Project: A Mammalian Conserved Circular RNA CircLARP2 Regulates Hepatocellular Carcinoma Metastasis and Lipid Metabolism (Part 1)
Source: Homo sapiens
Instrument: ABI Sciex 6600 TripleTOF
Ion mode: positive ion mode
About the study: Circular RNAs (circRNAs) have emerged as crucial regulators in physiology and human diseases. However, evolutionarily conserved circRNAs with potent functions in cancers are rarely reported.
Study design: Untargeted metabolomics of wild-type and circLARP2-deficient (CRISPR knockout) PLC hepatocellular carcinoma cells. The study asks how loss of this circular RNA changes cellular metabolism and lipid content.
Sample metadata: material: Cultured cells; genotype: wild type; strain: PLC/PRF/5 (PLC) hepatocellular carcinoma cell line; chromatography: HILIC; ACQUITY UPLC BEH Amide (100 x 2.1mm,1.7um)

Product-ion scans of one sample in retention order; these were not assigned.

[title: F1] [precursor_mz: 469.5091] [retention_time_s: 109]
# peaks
212.2341  1000
230.2411  1000
256.2553  1000
284.1636  1000
284.2821  1000
296.1069  1000

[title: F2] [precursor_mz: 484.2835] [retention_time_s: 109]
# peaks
44.0493  1000
399.0143  1000

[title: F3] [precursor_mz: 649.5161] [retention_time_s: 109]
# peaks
97.1044  250
649.5216  1000

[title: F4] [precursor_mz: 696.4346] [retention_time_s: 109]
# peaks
133.0792  333
679.3888  333
679.4144  1000
679.4584  333
696.4271  667

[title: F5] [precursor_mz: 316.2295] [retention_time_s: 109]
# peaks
58.0664  500
95.0836  500
130.0587  500
136.0688  500
152.0415  500
158.0728  500
253.0889  500
256.0912  500
256.1091  1000

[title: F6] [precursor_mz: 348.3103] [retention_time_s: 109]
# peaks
70.0621  117
88.0707  117
102.0909  117
256.2666  1000
330.2964  117
330.3168  117
348.3051  836

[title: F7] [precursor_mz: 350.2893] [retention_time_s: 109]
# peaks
45.0322  79
156.1827  158
200.2004  158
218.0795  79
218.0982  317
228.0713  79
244.2236  1000
258.2703  79
288.2406  158
288.2574  317
288.2740  79
350.2854  394

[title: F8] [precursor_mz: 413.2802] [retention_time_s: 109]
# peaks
129.0574  1000
133.0938  1000
162.0246  1000
170.0711  1000
310.2656  1000
310.2903  1000
413.2784  1000

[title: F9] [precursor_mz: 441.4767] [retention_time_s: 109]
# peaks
207.9892  333
212.2341  667
256.2486  1000
441.4706  667

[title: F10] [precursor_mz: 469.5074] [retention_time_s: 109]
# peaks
212.2382  1000
240.2671  1000
256.2666  1000

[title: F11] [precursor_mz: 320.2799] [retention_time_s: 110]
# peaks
88.0734  1000
158.0428  1000
228.2178  1000
228.2306  1000

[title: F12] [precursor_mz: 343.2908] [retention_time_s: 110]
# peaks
240.2193  500
240.2389  1000
282.2671  500

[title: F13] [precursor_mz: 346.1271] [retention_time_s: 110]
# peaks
74.0590  500
88.0747  500
164.0360  500
164.0486  500
182.0492  1000
269.1133  500
284.2988  1000
298.3018  1000
328.3253  500

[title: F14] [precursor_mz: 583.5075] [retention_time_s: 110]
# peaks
212.1032  1000
279.2580  1000

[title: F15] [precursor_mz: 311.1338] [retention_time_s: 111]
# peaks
57.0664  1000
80.0554  1000
136.0574  1000

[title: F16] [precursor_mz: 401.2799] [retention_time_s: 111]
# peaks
85.0275  1000
86.0333  500
298.2411  500
298.2800  500
342.2527  500
348.2869  500

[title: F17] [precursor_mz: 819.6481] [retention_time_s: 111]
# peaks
184.0721  1000
185.0629  250
678.5505  250
760.5475  250
787.5972  250
799.4924  250
799.5202  250
799.5480  500

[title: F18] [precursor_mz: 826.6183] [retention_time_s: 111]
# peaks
162.9561  161
184.0607  161
184.0740  323
725.5318  161
767.4612  323
767.4885  485
768.5282  161
768.5945  161
819.6191  323
819.6473  161
826.6220  1000

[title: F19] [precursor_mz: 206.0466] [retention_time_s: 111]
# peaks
42.0360  333
58.9953  1000
82.9964  333
86.9862  1000
88.0365  333
94.0615  333
100.0215  667
119.0137  333
121.0335  333
136.0591  333

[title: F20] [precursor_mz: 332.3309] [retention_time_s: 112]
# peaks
91.0549  1000
120.0800  200
226.2564  200
240.2564  200
240.2760  400
272.0885  200
290.0689  200
332.3301  600

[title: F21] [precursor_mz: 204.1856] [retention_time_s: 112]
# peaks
44.0540  333
55.0527  333
56.0456  333
60.0404  333
62.9293  333
72.0378  333
72.0450  667
73.0347  333
81.0682  333
82.0632  333
84.0481  667
85.0236  333
98.0581  333
102.0910  333
103.9609  333
104.0970  333
117.0352  333
125.1288  333
130.0668  667
131.0623  1000
132.0471  667
132.0648  667
133.0485  1000
138.0530  333
159.0638  333
162.0641  333
162.0784  333

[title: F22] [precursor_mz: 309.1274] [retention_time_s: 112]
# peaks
59.0461  500
157.0692  1000
195.1194  500
282.2673  500

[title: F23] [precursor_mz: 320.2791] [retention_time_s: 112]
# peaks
88.0708  333
173.1269  333
228.2222  1000

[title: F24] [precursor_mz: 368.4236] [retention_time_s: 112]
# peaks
70.0633  318
71.0584  159
90.0493  318
90.0600  318
91.0522  318
114.0311  159
114.0431  636
115.0417  477
142.0306  159
148.0688  159
160.0419  1000
161.0300  159
161.0461  795
172.0359  159
176.0680  159
177.0633  159
189.0664  318
200.0376  318
201.0305  159
202.0280  318
202.0400  159
203.0259  477
204.0804  159
217.0558  477
217.0765  318
218.0299  159
218.0694  795
220.0348  159
221.0427  159
235.0703  318
236.0689  159
301.0776  159
318.0892  159
336.0962  159
336.1194  318

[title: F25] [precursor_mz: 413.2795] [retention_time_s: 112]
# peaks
87.0976  250
131.0832  250
170.0786  500
212.2343  250
252.2671  250
256.2556  250
258.2796  250
310.2411  250
310.2560  1000
413.2758  250

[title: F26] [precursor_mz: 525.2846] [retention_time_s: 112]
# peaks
184.0684  1000

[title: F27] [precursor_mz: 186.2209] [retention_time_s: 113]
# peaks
55.0194  500
57.0696  500
81.0682  500
82.0658  500
84.0456  1000
106.0676  500
130.1566  500

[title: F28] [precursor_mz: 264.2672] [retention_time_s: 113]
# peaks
264.1894  1000
264.2350  1000
264.2579  1000

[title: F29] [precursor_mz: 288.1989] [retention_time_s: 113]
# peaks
116.0644  1000
168.9699  1000
242.1859  1000
270.2236  1000

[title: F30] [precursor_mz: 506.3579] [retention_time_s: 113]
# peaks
104.0985  333
506.3599  1000

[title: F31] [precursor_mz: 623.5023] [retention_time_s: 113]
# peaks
95.0851  250
123.1187  250
339.2829  500
623.5087  1000

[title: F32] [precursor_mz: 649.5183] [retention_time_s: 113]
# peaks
81.0670  201
649.5261  1000

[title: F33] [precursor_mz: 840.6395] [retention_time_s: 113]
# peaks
184.0761  1000
739.4750  333
755.5341  667
755.5573  333
781.4776  333
781.5051  333
781.5365  333
782.5661  667
782.6251  333
798.5240  333
798.5439  667
798.6234  333

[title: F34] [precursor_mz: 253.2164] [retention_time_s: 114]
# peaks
98.9787  1000
149.1172  1000
253.2167  1000

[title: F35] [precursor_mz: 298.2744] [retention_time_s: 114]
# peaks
61.0134  50
75.0285  31
136.0592  1000

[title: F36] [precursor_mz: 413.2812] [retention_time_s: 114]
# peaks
187.1488  500
228.2329  1000
230.2457  500
252.2673  500
256.2512  500
256.2647  500
293.2320  500
310.2537  500
413.2761  1000

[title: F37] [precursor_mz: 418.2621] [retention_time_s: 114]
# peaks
400.3831  1000

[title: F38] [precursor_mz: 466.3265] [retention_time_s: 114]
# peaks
294.2989  1000
393.0863  1000

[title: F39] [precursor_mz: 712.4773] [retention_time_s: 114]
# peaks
89.0627  1000
133.0875  500
653.4213  500
653.5146  500

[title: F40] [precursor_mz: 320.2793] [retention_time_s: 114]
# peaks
228.2136  250
228.2263  1000
228.2475  250
292.1066  250
320.2757  500
